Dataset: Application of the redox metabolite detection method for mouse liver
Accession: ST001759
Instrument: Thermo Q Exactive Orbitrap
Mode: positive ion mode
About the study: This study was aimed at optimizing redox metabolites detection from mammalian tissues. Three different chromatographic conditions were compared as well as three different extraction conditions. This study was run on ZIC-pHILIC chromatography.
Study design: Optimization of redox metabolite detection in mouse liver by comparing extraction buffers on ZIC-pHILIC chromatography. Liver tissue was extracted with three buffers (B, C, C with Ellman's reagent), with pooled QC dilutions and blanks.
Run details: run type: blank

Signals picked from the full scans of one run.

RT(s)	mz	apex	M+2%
1007	139.050	5.3e4	-
1008	378.900	3.7e4	-
1011	135.102	4.8e5	-
1013	98.984	3.2e4	-
1019	139.018	1.6e5	-
1019	98.984	3.3e4	-
1020	143.040	2.5e5	-
1026	130.159	3.0e5	-
1026	98.984	3.9e4	-
1028	74.096	3.6e6	-
1028	113.107	1.7e5	-
1031	74.098	2.8e4	-
1032	74.096	3.2e6	-
1032	438.841	3.0e4	-
1034	135.102	4.6e5	-
1037	352.921	3.2e4	-
1040	351.937	8.4e4	-
1041	139.050	5.5e4	-
1041	126.055	4.4e4	-
1041	452.880	2.9e4	-
1043	143.040	3.0e5	-
1043	375.937	5.4e4	-
1046	98.984	3.5e4	-
1047	74.096	3.2e6	-
1050	257.967	5.8e4	-
1053	311.944	3.8e4	-
1055	135.102	4.5e5	-
1055	221.017	3.9e4	-
1056	114.091	5.6e5	-
1056	274.994	9.5e4	-
1058	74.098	3.8e4	-
1059	280.983	4.5e4	-
1062	139.050	4.9e4	-
1062	181.939	3.3e4	-
1064	74.096	2.6e6	-
1064	135.102	4.5e5	-
1064	297.960	1.2e5	-
1064	222.965	2.7e4	-
1065	322.295	2.9e4	-
1067	126.055	4.8e4	-
1069	403.305	2.8e4	-
1070	256.983	3.9e4	-
1070	194.154	2.9e4	-
1073	233.967	7.3e4	-
1073	250.994	2.8e4	-
1081	114.091	5.6e5	-
1081	139.050	5.7e4	-
1082	74.096	3.8e6	-
1082	139.123	3.0e5	-
1085	74.097	2.5e6	-
1090	74.097	3.2e6	-
1090	113.107	2.0e5	-
1090	126.055	5.0e4	-
1091	274.944	9.7e4	-
1094	198.001	1.5e5	-
1094	251.978	3.1e4	-
1096	375.925	3.2e4	-
1100	143.040	2.9e5	-
1100	139.018	9.5e4	-
1102	300.923	3.6e4	-
1105	126.055	5.4e4	-
1109	139.018	1.0e5	-
1109	375.902	3.0e4	-
1112	135.102	4.8e5	-
1115	580.322	2.9e4	-
1120	113.107	2.1e5	-
1120	374.903	1.4e5	-
1121	74.096	3.1e6	-
1121	123.055	1.9e5	-
1121	139.018	1.1e5	-
1121	317.149	2.8e4	-
1123	143.040	2.9e5	-
1127	273.960	1.0e5	-
1130	128.953	1.3e6	-
1130	139.050	5.0e4	-
1135	143.040	2.9e5	-
1136	135.102	4.4e5	-
1142	135.102	4.6e5	-
1144	149.023	2.1e5	-
1144	126.055	3.6e4	-
1147	74.096	3.1e6	-
1150	139.050	4.9e4	-
1153	139.018	8.7e4	-
1161	126.055	4.0e4	-
1161	98.984	3.4e4	-
1162	74.097	2.5e6	-
1167	149.023	2.3e5	-
1167	98.984	3.4e4	-
1168	135.102	4.8e5	-
1170	128.954	2.7e6	-
1170	139.018	6.9e4	-
1170	139.050	4.6e4	-
1173	126.055	4.9e4	-
1174	322.879	4.7e4	-
1177	74.096	2.7e6	-
1177	113.107	2.5e5	-
1177	268.893	1.1e5	-
1179	308.885	1.3e5	-
1179	414.849	6.7e4	-
1179	552.810	4.4e4	-
1179	402.882	4.1e4	-
1180	206.943	4.5e4	-
1180	296.918	3.6e4	-
1182	274.910	4.1e5	-
1182	129.957	4.2e4	-
1183	314.903	4.3e4	-
1183	358.892	3.9e4	-
1183	130.958	3.3e4	-
1185	380.874	1.2e5	-
1185	546.794	4.5e4	-
1186	74.097	2.1e6	-
1186	168.946	3.1e5	-
1186	340.882	1.7e5	-
1186	446.846	8.7e4	-
1186	318.900	6.6e4	-
1186	292.908	5.1e4	-
1186	286.928	4.8e4	-
1186	486.838	4.7e4	-
1188	128.953	3.0e6	-
1188	234.918	5.8e5	-
1188	208.938	8.3e4	-
1188	240.931	5.4e4	-
1188	306.902	3.9e4	-
1188	366.869	3.3e4	-
1188	388.851	3.2e4	-
1188	356.855	3.0e4	-
1191	454.842	3.3e4	-
1192	74.096	2.8e6	-
1192	374.856	7.2e4	-
1192	484.895	5.8e4	-
1192	252.928	5.5e4	-
1192	346.895	3.6e4	-
1194	284.920	5.0e4	-
1194	424.864	3.5e4	-
1195	135.102	4.4e5	-
1195	180.964	1.3e5	-
1195	126.055	4.0e4	-
1198	290.884	4.1e4	-
1200	114.091	5.6e5	-
1201	139.018	7.7e4	-
1203	139.050	5.4e4	-
1206	113.107	2.9e5	-
1207	74.096	2.8e6	-
1215	135.102	4.2e5	-
1215	98.984	3.3e4	-
1221	135.102	4.3e5	-
1222	139.050	5.2e4	-
1224	126.055	4.3e4	-
1234	74.098	3.3e4	-
1236	74.096	2.7e6	-
1236	139.050	5.4e4	-
1236	126.055	4.5e4	-
1236	260.912	2.9e4	-
1242	139.018	8.5e4	-
1245	126.055	6.0e4	-
